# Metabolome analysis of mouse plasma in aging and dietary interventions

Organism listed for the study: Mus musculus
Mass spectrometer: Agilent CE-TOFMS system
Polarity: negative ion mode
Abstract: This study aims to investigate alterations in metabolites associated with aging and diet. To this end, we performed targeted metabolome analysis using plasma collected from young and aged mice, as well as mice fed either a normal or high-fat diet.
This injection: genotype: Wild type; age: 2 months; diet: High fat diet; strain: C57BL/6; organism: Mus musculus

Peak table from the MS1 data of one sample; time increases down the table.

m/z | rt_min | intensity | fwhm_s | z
121.778 | 3.67 | 1.5e3 | 7 | -
164.055 | 3.67 | 1.3e3 | 222 | -
120.593 | 3.69 | 3.6e3 | 3 | -
60.184 | 3.70 | 6.7e3 | 8 | -
60.202 | 3.70 | 6.2e3 | 5 | -
60.509 | 3.70 | 3.8e3 | 5 | -
124.036 | 3.71 | 3.1e3 | 11 | -
92.291 | 3.72 | 3.6e3 | 13 | -
75.980 | 3.72 | 2.6e3 | 121 | -
92.268 | 3.73 | 4.0e3 | 10 | -
121.175 | 3.73 | 2.6e3 | 7 | -
118.957 | 3.73 | 1.6e3 | 5 | -
92.705 | 3.74 | 1.4e3 | 11 | -
123.989 | 3.75 | 2.4e3 | 7 | -
61.244 | 3.75 | 2.1e3 | 11 | -
118.932 | 3.75 | 1.8e3 | 14 | -
92.671 | 3.75 | 1.4e3 | 5 | -
58.941 | 3.77 | 4.6e3 | 13 | -
92.313 | 3.77 | 3.4e3 | 7 | -
118.666 | 3.77 | 1.7e3 | 6 | -
120.261 | 3.78 | 5.5e3 | 5 | -
61.135 | 3.78 | 2.5e3 | 6 | -
59.949 | 3.80 | 7.3e3 | 4 | -
121.304 | 3.80 | 2.1e3 | 9 | -
61.321 | 3.80 | 2.0e3 | 5 | -
61.089 | 3.82 | 3.0e3 | 6 | -
194.984 | 3.82 | 2.3e3 | 7 | -
119.987 | 3.83 | 6.6e3 | 6 | -
121.489 | 3.83 | 1.9e3 | 8 | -
118.754 | 3.84 | 1.8e3 | 7 | -
120.977 | 3.85 | 2.4e3 | 9 | -
60.500 | 3.87 | 4.0e3 | 5 | -
60.903 | 3.88 | 2.7e3 | 4 | -
58.517 | 3.88 | 2.4e3 | 6 | -
60.822 | 3.89 | 2.8e3 | 4 | -
118.926 | 3.89 | 1.8e3 | 9 | -
61.865 | 3.89 | 1.4e3 | 5 | -
60.428 | 3.90 | 4.4e3 | 7 | -
60.554 | 3.91 | 3.7e3 | 7 | -
124.036 | 3.91 | 3.2e3 | 76 | -
60.166 | 3.92 | 6.8e3 | 11 | -
77.023 | 3.92 | 2.5e3 | 13 | -
123.993 | 3.92 | 2.2e3 | 7 | -
121.457 | 3.92 | 1.9e3 | 5 | -
92.587 | 3.92 | 1.7e3 | 5 | -
60.881 | 3.93 | 2.7e3 | 11 | -
118.103 | 3.93 | 2.1e3 | 3 | -
72.994 | 3.93 | 1.3e3 | 14 | -
60.238 | 3.94 | 5.8e3 | 11 | -
121.720 | 3.94 | 1.5e3 | 4 | -
92.336 | 3.97 | 3.2e3 | 7 | -
89.024 | 3.97 | 1.3e3 | 13 | -
134.043 | 3.98 | 2.9e3 | 77 | -
58.900 | 4.00 | 4.1e3 | 6 | -
120.587 | 4.01 | 3.6e3 | 5 | -
194.983 | 4.01 | 2.6e3 | 3 | -
121.643 | 4.01 | 1.6e3 | 11 | -
59.913 | 4.02 | 8.0e3 | 11 | -
118.009 | 4.02 | 1.7e3 | 7 | -
118.856 | 4.02 | 1.5e3 | 7 | -
61.952 | 4.02 | 1.4e3 | 9 | -
60.590 | 4.03 | 3.7e3 | 7 | -
61.390 | 4.03 | 1.9e3 | 7 | -
92.363 | 4.06 | 3.1e3 | 7 | -
118.046 | 4.06 | 1.7e3 | 5 | -
119.987 | 4.07 | 6.3e3 | 5 | -
60.545 | 4.07 | 3.7e3 | 5 | -
118.577 | 4.08 | 1.8e3 | 4 | -
61.641 | 4.08 | 1.6e3 | 9 | -
61.094 | 4.09 | 3.1e3 | 11 | -
62.031 | 4.09 | 2.5e3 | 7 | -
194.988 | 4.09 | 2.2e3 | 7 | -
123.993 | 4.11 | 2.0e3 | 16 | -
118.481 | 4.11 | 1.9e3 | 5 | -
682.025 | 4.12 | 1.6e3 | 22 | -
60.958 | 4.13 | 2.5e3 | 5 | -
121.283 | 4.13 | 2.1e3 | 8 | -
61.764 | 4.13 | 1.4e3 | 5 | -
60.514 | 4.14 | 3.8e3 | 7 | -
61.499 | 4.14 | 1.8e3 | 6 | -
120.996 | 4.16 | 2.3e3 | 5 | -
118.894 | 4.16 | 1.5e3 | 9 | -
58.847 | 4.17 | 4.6e3 | 9 | -
118.172 | 4.18 | 1.9e3 | 5 | -
61.874 | 4.18 | 1.4e3 | 7 | -
61.856 | 4.19 | 1.4e3 | 3 | -
59.896 | 4.20 | 8.1e3 | 4 | -
121.585 | 4.20 | 1.7e3 | 7 | -
60.681 | 4.21 | 3.1e3 | 5 | -
120.172 | 4.22 | 7.4e3 | 3 | -
60.963 | 4.22 | 2.5e3 | 5 | -
118.970 | 4.22 | 1.8e3 | 7 | -
121.978 | 4.22 | 1.3e3 | 5 | -
106.025 | 4.23 | 2.1e3 | 38 | -
89.027 | 4.23 | 1.4e3 | 6 | -
61.728 | 4.24 | 1.5e3 | 13 | -
120.804 | 4.26 | 2.9e3 | 11 | -
94.996 | 4.27 | 1.4e3 | 5 | -
61.837 | 4.28 | 1.4e3 | 7 | -
118.679 | 4.30 | 2.0e3 | 9 | -
118.166 | 4.31 | 2.0e3 | 7 | -
92.291 | 4.32 | 3.8e3 | 7 | -
60.166 | 4.33 | 6.8e3 | 4 | -
61.500 | 4.33 | 1.8e3 | 8 | -
58.704 | 4.34 | 4.1e3 | 9 | -
96.969 | 4.36 | 1.5e3 | 6 | -
61.089 | 4.37 | 3.3e3 | 6 | -
118.451 | 4.38 | 2.0e3 | 10 | -
62.098 | 4.40 | 1.4e3 | 7 | -
119.987 | 4.41 | 6.5e3 | 7 | -
61.322 | 4.41 | 2.2e3 | 7 | -
118.355 | 4.41 | 2.0e3 | 7 | -
61.650 | 4.41 | 1.7e3 | 7 | -
121.675 | 4.41 | 1.5e3 | 5 | -
121.816 | 4.42 | 1.4e3 | 6 | -
92.190 | 4.43 | 5.7e3 | 6 | -
118.970 | 4.43 | 1.7e3 | 11 | -
120.893 | 4.44 | 2.6e3 | 4 | -
61.888 | 4.44 | 1.5e3 | 8 | -
121.541 | 4.46 | 1.7e3 | 7 | -
120.184 | 4.47 | 7.2e3 | 4 | -
134.043 | 4.47 | 3.1e3 | 17 | -
58.776 | 4.48 | 4.3e3 | 6 | -
60.749 | 4.48 | 3.1e3 | 4 | -
118.311 | 4.48 | 2.2e3 | 7 | -
92.576 | 4.48 | 1.9e3 | 4 | -
118.793 | 4.48 | 1.6e3 | 11 | -
92.710 | 4.48 | 1.4e3 | 8 | -
61.381 | 4.49 | 1.9e3 | 11 | -
61.472 | 4.49 | 1.8e3 | 9 | -
60.835 | 4.50 | 2.8e3 | 7 | -
121.868 | 4.50 | 1.5e3 | 15 | -
61.847 | 4.50 | 1.5e3 | 3 | -
60.184 | 4.51 | 6.5e3 | 11 | -
92.224 | 4.51 | 4.7e3 | 5 | -
92.548 | 4.51 | 1.9e3 | 5 | -
60.166 | 4.52 | 6.7e3 | 8 | -
92.313 | 4.52 | 3.5e3 | 5 | -
61.262 | 4.52 | 2.3e3 | 7 | -
60.230 | 4.53 | 6.3e3 | 5 | -
60.432 | 4.53 | 4.3e3 | 4 | -
120.920 | 4.53 | 2.6e3 | 5 | -
121.483 | 4.53 | 1.7e3 | 7 | -
118.666 | 4.55 | 1.8e3 | 7 | -
61.746 | 4.55 | 1.5e3 | 7 | -
92.749 | 4.55 | 1.4e3 | 4 | -
72.993 | 4.55 | 1.3e3 | 17 | -
58.538 | 4.56 | 3.0e3 | 7 | -
60.926 | 4.57 | 2.6e3 | 8 | -
119.885 | 4.58 | 7.5e3 | 5 | -
194.983 | 4.59 | 2.4e3 | 19 | -
120.203 | 4.60 | 6.7e3 | 5 | -
120.319 | 4.61 | 5.0e3 | 5 | -
60.817 | 4.61 | 2.7e3 | 5 | -
123.993 | 4.61 | 2.2e3 | 43 | -
60.220 | 4.62 | 6.2e3 | 5 | -
118.907 | 4.62 | 1.6e3 | 5 | -
61.426 | 4.65 | 2.0e3 | 5 | -
61.500 | 4.65 | 1.8e3 | 5 | -
121.509 | 4.66 | 1.7e3 | 7 | -
121.239 | 4.67 | 2.3e3 | 5 | -
61.299 | 4.67 | 2.2e3 | 5 | -
72.997 | 4.67 | 1.4e3 | 5 | -
120.382 | 4.68 | 4.6e3 | 7 | -
60.790 | 4.69 | 3.0e3 | 6 | -
61.335 | 4.69 | 2.1e3 | 7 | -
121.227 | 4.70 | 2.3e3 | 8 | -
118.394 | 4.70 | 2.0e3 | 6 | -
61.659 | 4.70 | 1.6e3 | 6 | -
118.958 | 4.71 | 1.7e3 | 5 | -
118.552 | 4.72 | 1.9e3 | 4 | -
120.332 | 4.75 | 4.9e3 | 13 | -
58.941 | 4.75 | 4.6e3 | 5 | -
62.103 | 4.75 | 1.3e3 | 7 | -
58.789 | 4.76 | 4.1e3 | 7 | -
194.988 | 4.76 | 2.6e3 | 5 | -
118.426 | 4.76 | 1.9e3 | 4 | -
61.089 | 4.77 | 3.0e3 | 9 | -
60.808 | 4.77 | 2.8e3 | 6 | -
121.175 | 4.77 | 2.5e3 | 7 | -
106.025 | 4.77 | 2.1e3 | 4 | -
77.023 | 4.77 | 1.7e3 | 8 | -
92.682 | 4.77 | 1.4e3 | 7 | -
60.260 | 4.78 | 5.7e3 | 5 | -
66.000 | 4.78 | 1.4e3 | 36 | -
58.865 | 4.79 | 4.1e3 | 3 | -
118.641 | 4.79 | 1.7e3 | 6 | -
118.356 | 4.81 | 1.9e3 | 4 | -
61.637 | 4.82 | 1.6e3 | 5 | -
61.682 | 4.82 | 1.5e3 | 3 | -
121.906 | 4.82 | 1.4e3 | 5 | -
92.313 | 4.83 | 3.4e3 | 9 | -
60.166 | 4.85 | 7.1e3 | 4 | -
106.021 | 4.85 | 2.3e3 | 17 | -
92.195 | 4.86 | 5.0e3 | 5 | -
120.485 | 4.86 | 4.3e3 | 5 | -
118.894 | 4.87 | 1.5e3 | 6 | -
120.172 | 4.88 | 7.5e3 | 17 | -
194.989 | 4.88 | 2.4e3 | 6 | -
61.409 | 4.88 | 2.0e3 | 6 | -
